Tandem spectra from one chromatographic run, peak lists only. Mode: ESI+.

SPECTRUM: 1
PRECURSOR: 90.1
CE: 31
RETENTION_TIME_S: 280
m/z|intensity
61.8|59.4
72.1|100.0
73.1|6.5
90.1|2.1
$$$$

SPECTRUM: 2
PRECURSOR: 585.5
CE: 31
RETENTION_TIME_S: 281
m/z|intensity
199.2|31.7
221.2|60.9
243.0|34.9
251.6|44.7
265.1|34.8
270.9|42.4
273.5|35.4
285.5|45.5
295.7|48.4
300.3|34.9
306.0|37.8
306.8|30.8
314.6|34.4
317.7|86.3
328.6|100.0
339.8|86.0
344.0|58.2
345.9|37.6
350.6|79.9
355.0|50.0
361.8|76.0
363.5|59.4
365.8|42.7
372.6|98.3
381.0|48.4
383.6|72.2
388.0|42.6
394.5|33.1
398.6|69.6
407.3|40.8
416.2|58.2
425.1|38.5
433.9|37.6
560.7|35.9
564.3|40.1
569.8|33.6
$$$$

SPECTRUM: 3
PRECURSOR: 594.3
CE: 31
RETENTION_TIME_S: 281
m/z|intensity
199.2|38.6
221.1|52.6
243.2|61.1
251.6|35.5
271.0|30.8
273.6|39.6
295.6|47.3
300.2|44.1
306.9|36.1
314.9|64.2
317.7|84.3
328.7|63.0
329.7|43.8
335.3|35.8
339.8|65.6
343.9|36.4
345.8|37.7
349.5|40.7
350.8|86.0
354.8|62.8
361.7|73.5
366.0|49.3
372.7|100.0
375.4|32.6
376.8|33.4
381.0|52.6
383.6|39.2
387.9|38.8
389.9|32.8
394.4|60.1
398.8|70.0
407.1|38.7
416.5|43.3
427.4|37.5
569.9|47.0
578.5|54.6
$$$$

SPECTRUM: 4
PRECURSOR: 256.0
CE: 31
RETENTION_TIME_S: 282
m/z|intensity
239.2|100.0
$$$$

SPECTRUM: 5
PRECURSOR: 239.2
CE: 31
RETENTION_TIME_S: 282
m/z|intensity
133.1|23.9
134.2|4.9
135.2|2.1
147.1|100.0
148.2|18.4
175.2|92.3
176.2|23.5
179.1|2.3
188.1|5.5
206.1|2.1
221.1|19.1
222.1|4.4
$$$$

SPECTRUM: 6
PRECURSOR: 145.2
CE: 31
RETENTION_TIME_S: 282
m/z|intensity
85.1|100.0
86.1|6.6
99.2|3.8
103.2|4.3
127.0|53.2
$$$$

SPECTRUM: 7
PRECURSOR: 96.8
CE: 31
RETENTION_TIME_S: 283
m/z|intensity
55.1|100.0
67.2|6.1
68.5|15.6
69.2|76.5
79.2|60.8
$$$$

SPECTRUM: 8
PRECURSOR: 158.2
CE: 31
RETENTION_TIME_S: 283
m/z|intensity
57.2|2.8
102.1|100.0
103.2|5.5
116.2|5.4
158.3|3.5
$$$$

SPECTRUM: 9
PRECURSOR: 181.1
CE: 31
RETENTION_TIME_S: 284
m/z|intensity
132.3|5.8
133.1|57.5
134.1|100.0
135.1|20.0
149.0|12.9
162.0|4.3
163.1|5.6
$$$$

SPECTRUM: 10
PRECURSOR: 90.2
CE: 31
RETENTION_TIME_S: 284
m/z|intensity
60.4|6.5
61.4|17.5
62.0|54.9
72.0|100.0
73.1|6.0
90.3|4.2
$$$$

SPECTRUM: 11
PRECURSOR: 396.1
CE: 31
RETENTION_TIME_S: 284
m/z|intensity
153.1|100.0
166.1|10.2
212.1|20.1
264.6|46.3
265.3|14.0
273.1|17.7
294.2|9.7
295.3|6.4
303.1|6.7
305.1|8.0
310.4|9.8
311.6|6.8
321.3|9.7
324.5|7.3
333.0|9.0
334.9|11.7
336.3|6.0
337.0|21.4
338.2|13.6
339.5|10.9
349.1|17.0
350.2|58.5
351.2|23.9
352.1|16.2
353.0|11.5
354.3|9.6
363.1|21.9
364.2|9.9
365.2|13.4
366.9|20.8
368.0|6.4
369.0|10.0
377.2|48.2
378.3|33.3
379.3|38.3
380.3|8.3
$$$$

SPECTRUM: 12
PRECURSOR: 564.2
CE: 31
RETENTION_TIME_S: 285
m/z|intensity
243.0|47.8
273.6|44.2
328.5|94.6
337.3|72.1
339.8|69.8
345.9|62.6
349.8|73.9
354.8|76.6
361.7|91.0
363.5|90.9
364.7|49.5
367.0|50.7
372.0|100.0
372.7|92.7
381.0|99.5
383.7|53.3
386.5|43.3
388.1|48.4
389.9|53.0
393.9|57.7
398.7|85.3
402.0|61.7
407.4|55.6
408.6|68.1
415.8|83.8
416.5|50.3
423.3|56.1
425.1|64.4
430.4|51.3
433.7|72.4
445.4|47.5
469.0|45.5
543.9|63.9
546.6|44.4
547.3|60.2
551.1|55.0
$$$$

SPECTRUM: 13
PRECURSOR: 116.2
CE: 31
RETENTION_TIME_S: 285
m/z|intensity
70.1|100.0
84.0|8.0
$$$$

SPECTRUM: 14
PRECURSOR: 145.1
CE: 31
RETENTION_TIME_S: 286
m/z|intensity
85.1|100.0
86.1|6.1
99.1|2.2
103.2|4.8
127.1|47.3
$$$$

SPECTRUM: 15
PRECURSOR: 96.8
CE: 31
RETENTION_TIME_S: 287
m/z|intensity
55.1|81.2
67.6|6.9
68.5|21.5
69.1|100.0
79.1|49.6
82.3|13.9
$$$$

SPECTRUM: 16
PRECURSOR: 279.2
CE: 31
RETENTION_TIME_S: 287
m/z|intensity
201.1|100.0
202.1|9.9
205.1|3.0
219.0|3.2
221.2|3.7
261.1|2.1
279.1|9.1
$$$$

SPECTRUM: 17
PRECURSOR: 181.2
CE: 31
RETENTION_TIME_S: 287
m/z|intensity
133.1|68.5
134.1|100.0
135.1|25.0
149.0|15.5
161.1|2.3
162.0|4.6
163.1|5.6
$$$$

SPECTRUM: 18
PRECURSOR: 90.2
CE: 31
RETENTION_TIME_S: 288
m/z|intensity
60.9|16.7
61.9|65.6
72.0|100.0
73.2|7.6
90.1|2.8
$$$$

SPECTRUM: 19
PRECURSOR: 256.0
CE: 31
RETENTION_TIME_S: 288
m/z|intensity
88.1|2.5
127.1|17.2
183.0|11.1
209.1|2.3
213.0|2.3
221.2|3.0
223.0|8.0
227.1|2.3
237.1|7.4
239.0|100.0
$$$$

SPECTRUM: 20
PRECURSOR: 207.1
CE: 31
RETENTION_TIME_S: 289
m/z|intensity
107.1|6.5
119.1|3.2
121.2|2.0
123.1|4.0
133.0|4.4
137.2|2.6
147.1|30.0
149.1|23.8
151.1|12.7
161.2|24.3
163.1|2.2
165.3|3.9
171.1|8.9
173.9|16.9
175.0|7.4
179.1|100.0
188.3|10.4
189.1|79.9
$$$$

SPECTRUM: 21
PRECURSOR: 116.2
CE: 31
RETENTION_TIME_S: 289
m/z|intensity
70.1|100.0
84.1|8.9
$$$$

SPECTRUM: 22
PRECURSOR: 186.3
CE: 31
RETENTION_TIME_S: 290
m/z|intensity
83.1|7.7
85.1|3.0
99.2|4.4
109.2|2.7
110.1|91.3
111.0|12.1
114.2|3.7
123.0|8.2
125.1|5.4
126.1|14.4
127.2|7.0
129.3|6.9
130.2|77.7
131.2|3.0
138.4|5.4
139.1|15.5
140.1|12.3
141.1|10.5
142.0|5.1
143.0|11.0
144.1|3.5
145.1|5.1
149.2|8.9
150.2|4.4
151.1|4.2
153.0|7.8
154.1|14.1
155.1|6.4
156.1|11.6
157.1|13.7
158.1|6.3
159.2|11.1
167.1|100.0
168.2|51.7
169.1|42.0
170.1|2.3
$$$$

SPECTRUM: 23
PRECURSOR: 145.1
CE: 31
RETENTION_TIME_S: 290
m/z|intensity
85.1|100.0
86.1|6.5
99.1|3.0
103.1|4.5
127.0|50.0
$$$$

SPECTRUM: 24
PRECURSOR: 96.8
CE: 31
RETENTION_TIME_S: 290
m/z|intensity
55.1|55.8
68.5|17.6
69.1|100.0
79.1|33.0
97.2|15.9
$$$$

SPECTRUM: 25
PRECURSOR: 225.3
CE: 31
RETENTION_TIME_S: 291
m/z|intensity
83.2|3.7
100.1|100.0
101.2|2.6
143.1|8.0
207.0|2.5
$$$$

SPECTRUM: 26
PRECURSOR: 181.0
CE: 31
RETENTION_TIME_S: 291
m/z|intensity
132.2|4.6
133.1|67.9
134.1|100.0
135.1|21.4
148.9|11.8
161.0|2.9
162.1|4.8
163.1|9.5
$$$$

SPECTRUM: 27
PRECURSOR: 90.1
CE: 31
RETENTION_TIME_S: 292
m/z|intensity
58.2|3.4
61.3|23.3
62.1|49.0
72.1|100.0
73.2|6.8
$$$$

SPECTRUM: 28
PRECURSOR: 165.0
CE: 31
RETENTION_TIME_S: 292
m/z|intensity
118.0|2.0
132.0|12.0
133.0|100.0
134.0|4.1
$$$$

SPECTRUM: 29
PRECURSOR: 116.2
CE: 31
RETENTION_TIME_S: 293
m/z|intensity
70.1|100.0
84.1|7.4
$$$$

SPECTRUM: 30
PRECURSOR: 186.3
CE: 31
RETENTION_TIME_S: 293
m/z|intensity
57.2|40.1
71.1|45.5
83.1|2.3
85.1|29.7
99.1|4.0
110.1|100.0
111.2|13.0
112.5|3.1
123.1|12.1
125.1|6.4
126.2|9.2
127.2|5.0
129.1|4.4
130.1|2.6
138.5|3.7
139.2|12.9
140.2|10.3
141.2|7.4
142.3|3.1
143.1|7.1
144.3|2.3
149.2|8.9
150.2|4.4
151.2|9.7
153.1|11.9
154.0|18.8
155.1|10.5
156.1|2.2
157.1|9.1
158.2|6.4
159.1|6.9
167.1|69.5
168.1|42.9
169.0|49.7
170.1|5.3
172.1|2.4
$$$$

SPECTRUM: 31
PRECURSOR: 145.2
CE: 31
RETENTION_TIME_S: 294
m/z|intensity
85.1|100.0
86.1|6.1
99.1|2.5
103.1|4.2
127.1|45.3
$$$$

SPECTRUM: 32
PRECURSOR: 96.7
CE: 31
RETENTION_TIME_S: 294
m/z|intensity
55.2|94.6
57.3|8.9
67.0|4.5
68.1|28.9
69.2|100.0
79.0|85.0
$$$$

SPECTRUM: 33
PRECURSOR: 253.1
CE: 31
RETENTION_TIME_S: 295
m/z|intensity
133.2|11.9
147.1|9.1
161.2|51.0
162.2|3.9
189.2|37.8
190.2|3.6
193.1|2.3
207.1|3.7
221.1|100.0
225.3|5.9
234.2|3.6
235.2|19.0
238.8|34.2
$$$$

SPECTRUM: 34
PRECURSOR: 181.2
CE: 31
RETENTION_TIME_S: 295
m/z|intensity
132.1|3.8
133.2|60.1
134.1|100.0
135.1|24.2
149.0|7.3
161.0|2.5
162.0|4.2
163.0|6.2
$$$$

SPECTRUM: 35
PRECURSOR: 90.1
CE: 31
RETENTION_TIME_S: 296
m/z|intensity
57.0|2.7
58.2|4.9
60.4|5.8
61.1|5.5
61.9|88.5
72.1|100.0
73.2|2.6
90.0|4.5
$$$$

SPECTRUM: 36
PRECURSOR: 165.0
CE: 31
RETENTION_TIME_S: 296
m/z|intensity
132.1|6.3
133.1|100.0
$$$$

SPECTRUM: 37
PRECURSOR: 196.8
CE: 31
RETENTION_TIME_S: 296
m/z|intensity
95.2|4.3
109.2|5.5
111.2|3.9
113.2|3.8
119.1|5.3
121.1|3.7
123.2|5.0
124.2|2.9
126.3|3.0
127.2|5.4
133.1|3.4
135.1|5.0
136.1|5.4
137.1|29.5
138.2|8.0
139.2|4.6
140.2|3.6
141.0|9.2
150.2|18.5
151.1|28.0
152.1|7.7
153.1|10.3
154.2|47.7
155.1|9.1
161.0|10.5
164.0|58.3
165.0|24.6
166.3|5.3
167.0|8.3
168.1|22.0
169.2|16.2
178.0|52.5
179.1|100.0
180.0|7.5
180.9|3.4
182.2|4.6
$$$$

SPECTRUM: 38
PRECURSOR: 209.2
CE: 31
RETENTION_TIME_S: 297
m/z|intensity
167.1|2.9
194.1|100.0
195.2|11.9
209.2|72.7
$$$$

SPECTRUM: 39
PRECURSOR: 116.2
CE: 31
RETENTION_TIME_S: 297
m/z|intensity
70.1|100.0
84.1|6.9
$$$$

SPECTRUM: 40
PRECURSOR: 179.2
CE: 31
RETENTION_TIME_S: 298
m/z|intensity
67.2|3.8
69.1|9.1
81.2|17.8
83.2|8.1
93.2|3.7
95.1|65.8
96.1|5.0
105.1|18.3
107.1|2.8
109.1|100.0
110.2|4.7
111.1|2.1
119.2|28.1
120.2|3.2
121.1|9.5
122.4|3.0
123.1|30.4
124.1|2.1
132.0|3.7
133.1|13.8
134.2|2.9
135.1|18.9
136.2|2.9
137.2|9.4
151.3|2.2
161.1|27.5
162.2|4.2
179.2|4.0
$$$$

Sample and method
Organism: Rattus norvegicus
Acquired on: Thermo Q Exactive Orbitrap
Sample: material: brain tissue; method: positive mode, reversed phase C18-PFP; chromatography: Reversed phase; ACE Excel 2 C18-PFP (100 x 2.1mm, 2um)
Data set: Cocaine administration and withdrawal
